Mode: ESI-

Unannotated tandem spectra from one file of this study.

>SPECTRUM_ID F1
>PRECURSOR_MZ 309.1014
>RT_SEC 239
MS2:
309.1014   100

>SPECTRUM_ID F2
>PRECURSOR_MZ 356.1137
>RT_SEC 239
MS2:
356.1137   100

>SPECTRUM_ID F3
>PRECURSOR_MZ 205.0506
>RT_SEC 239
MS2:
205.0506   100

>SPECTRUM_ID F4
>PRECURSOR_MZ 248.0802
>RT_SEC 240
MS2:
248.0807   100
204.0542   86
230.0698   20
177.0432   7
176.0355   5
202.0788   5

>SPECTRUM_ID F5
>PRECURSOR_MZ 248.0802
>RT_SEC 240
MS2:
248.0802   100

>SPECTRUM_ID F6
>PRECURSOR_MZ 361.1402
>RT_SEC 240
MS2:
361.1402   100

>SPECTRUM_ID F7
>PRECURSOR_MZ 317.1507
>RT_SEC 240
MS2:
317.1507   100

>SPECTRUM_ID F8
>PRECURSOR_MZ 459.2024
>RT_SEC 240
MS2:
459.2022   100
371.1858   69
96.9601   49

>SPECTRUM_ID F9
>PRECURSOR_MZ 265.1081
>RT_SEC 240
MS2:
265.1082   100

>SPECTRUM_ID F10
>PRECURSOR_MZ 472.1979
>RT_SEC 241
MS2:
472.1978   100

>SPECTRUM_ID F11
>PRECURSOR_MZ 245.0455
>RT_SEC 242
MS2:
245.0454   100
137.0245   26

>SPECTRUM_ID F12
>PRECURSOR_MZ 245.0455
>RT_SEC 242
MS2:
245.0455   100
137.0245   28

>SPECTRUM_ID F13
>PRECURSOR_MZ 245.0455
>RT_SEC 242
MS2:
245.0455   100

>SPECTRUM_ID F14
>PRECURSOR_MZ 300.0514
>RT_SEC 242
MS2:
300.0515   100
299.0562   1

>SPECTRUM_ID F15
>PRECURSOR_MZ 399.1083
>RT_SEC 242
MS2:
399.1084   100

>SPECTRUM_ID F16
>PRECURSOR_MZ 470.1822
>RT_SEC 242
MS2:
470.1822   100

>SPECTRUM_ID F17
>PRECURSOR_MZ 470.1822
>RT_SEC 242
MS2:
175.0275   100
137.0244   11
313.0591   10
470.1819   10

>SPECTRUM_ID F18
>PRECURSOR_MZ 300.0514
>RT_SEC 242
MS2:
300.0525   100
202.0788   8

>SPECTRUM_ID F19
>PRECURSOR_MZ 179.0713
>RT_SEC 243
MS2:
179.0713   100

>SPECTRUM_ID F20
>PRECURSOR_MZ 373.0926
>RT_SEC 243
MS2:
373.0927   100

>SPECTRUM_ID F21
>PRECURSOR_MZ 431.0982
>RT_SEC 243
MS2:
431.0986   100

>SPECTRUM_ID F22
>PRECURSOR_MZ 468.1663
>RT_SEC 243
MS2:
468.1663   100

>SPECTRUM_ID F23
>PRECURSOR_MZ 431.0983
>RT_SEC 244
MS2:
431.0983   100

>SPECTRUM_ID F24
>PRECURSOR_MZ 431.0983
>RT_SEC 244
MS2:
431.0980   100
139.0401   16

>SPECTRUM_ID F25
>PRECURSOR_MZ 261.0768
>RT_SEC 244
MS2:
261.0768   100

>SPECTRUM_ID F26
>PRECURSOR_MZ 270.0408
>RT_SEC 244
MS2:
270.0408   100

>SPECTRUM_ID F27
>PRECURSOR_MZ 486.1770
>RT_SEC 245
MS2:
486.1770   100

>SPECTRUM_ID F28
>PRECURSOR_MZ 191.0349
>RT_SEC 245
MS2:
191.0350   100
119.0503   100
163.0400   91

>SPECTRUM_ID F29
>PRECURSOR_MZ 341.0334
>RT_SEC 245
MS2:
341.0334   100

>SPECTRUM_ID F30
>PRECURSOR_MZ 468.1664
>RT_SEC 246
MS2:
468.1668   100
175.0275   97
223.0611   59
399.0956   20

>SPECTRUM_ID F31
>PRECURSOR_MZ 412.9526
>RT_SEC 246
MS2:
412.9527   100

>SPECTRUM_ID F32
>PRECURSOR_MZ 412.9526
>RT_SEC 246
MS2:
126.9051   100
177.0194   78
412.9527   51
368.9627   39
234.9262   27
242.0584   8
108.0217   8
260.9053   5

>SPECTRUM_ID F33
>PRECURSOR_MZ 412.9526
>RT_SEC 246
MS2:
126.9050   100
177.0192   73

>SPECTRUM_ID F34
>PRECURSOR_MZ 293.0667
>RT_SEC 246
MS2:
293.0667   100

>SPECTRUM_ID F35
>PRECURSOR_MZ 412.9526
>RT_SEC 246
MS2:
126.9052   100
177.0195   78
412.9529   46
368.9630   36
234.9263   27
108.0218   8
242.0586   8
260.9055   5

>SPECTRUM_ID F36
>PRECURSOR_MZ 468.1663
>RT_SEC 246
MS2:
175.0276   100
468.1670   99
223.0613   59
399.0959   19
153.0558   12

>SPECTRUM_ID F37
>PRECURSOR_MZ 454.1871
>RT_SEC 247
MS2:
454.1871   100

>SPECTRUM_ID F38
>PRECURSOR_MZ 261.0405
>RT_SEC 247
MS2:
261.0405   100

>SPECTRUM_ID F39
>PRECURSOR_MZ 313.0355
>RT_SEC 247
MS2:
313.0355   100

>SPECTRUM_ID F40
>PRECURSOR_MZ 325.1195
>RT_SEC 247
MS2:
325.1195   100

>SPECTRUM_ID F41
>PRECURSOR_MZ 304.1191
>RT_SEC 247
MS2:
304.1191   100

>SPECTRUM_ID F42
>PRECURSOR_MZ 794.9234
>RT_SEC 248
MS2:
794.9235   100

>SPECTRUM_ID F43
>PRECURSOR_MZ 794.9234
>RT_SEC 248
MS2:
396.9575   100
126.9050   65
202.0788   14
270.0532   12

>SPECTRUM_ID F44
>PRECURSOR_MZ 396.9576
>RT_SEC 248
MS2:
396.9576   100

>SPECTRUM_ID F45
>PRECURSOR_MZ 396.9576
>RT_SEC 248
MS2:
126.9052   100
396.9578   51
270.0535   21
202.0788   6

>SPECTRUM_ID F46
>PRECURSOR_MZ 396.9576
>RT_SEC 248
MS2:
126.9050   100
396.9572   63
270.0531   19
202.0788   12

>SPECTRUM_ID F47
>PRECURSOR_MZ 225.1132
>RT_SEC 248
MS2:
225.1133   100

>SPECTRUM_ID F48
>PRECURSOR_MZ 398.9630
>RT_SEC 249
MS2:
396.9576   100

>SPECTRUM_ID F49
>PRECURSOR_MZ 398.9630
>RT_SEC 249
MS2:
126.9051   100
398.9636   62
272.0591   18
329.0908   7
202.0788   6
220.0614   5

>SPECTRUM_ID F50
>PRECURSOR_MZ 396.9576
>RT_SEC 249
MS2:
126.9051   100
396.9546   55

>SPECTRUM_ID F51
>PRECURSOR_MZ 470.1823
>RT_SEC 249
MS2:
470.1821   100

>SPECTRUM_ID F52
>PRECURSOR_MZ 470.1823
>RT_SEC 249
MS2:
175.0276   100
225.0769   24
401.1117   22
470.1818   18
202.0788   13

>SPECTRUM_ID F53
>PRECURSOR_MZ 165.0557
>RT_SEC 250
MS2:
165.0556   100
164.4875   17
164.9848   14

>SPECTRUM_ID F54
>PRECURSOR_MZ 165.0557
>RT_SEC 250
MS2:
165.0558   100
164.4877   16
164.9850   13

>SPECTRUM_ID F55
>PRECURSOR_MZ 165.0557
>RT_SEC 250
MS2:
165.0557   100
164.4875   18
164.9847   15

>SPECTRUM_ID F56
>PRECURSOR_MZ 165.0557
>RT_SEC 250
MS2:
165.0557   100
163.0611   4

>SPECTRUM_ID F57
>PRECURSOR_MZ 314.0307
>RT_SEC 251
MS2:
314.0308   100

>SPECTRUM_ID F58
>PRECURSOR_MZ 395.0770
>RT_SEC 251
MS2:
395.0770   100

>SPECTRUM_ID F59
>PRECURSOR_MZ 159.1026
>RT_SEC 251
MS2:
159.1027   100
113.0973   35

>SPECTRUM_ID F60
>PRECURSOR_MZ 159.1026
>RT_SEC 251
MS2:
159.1029   100
113.0974   32
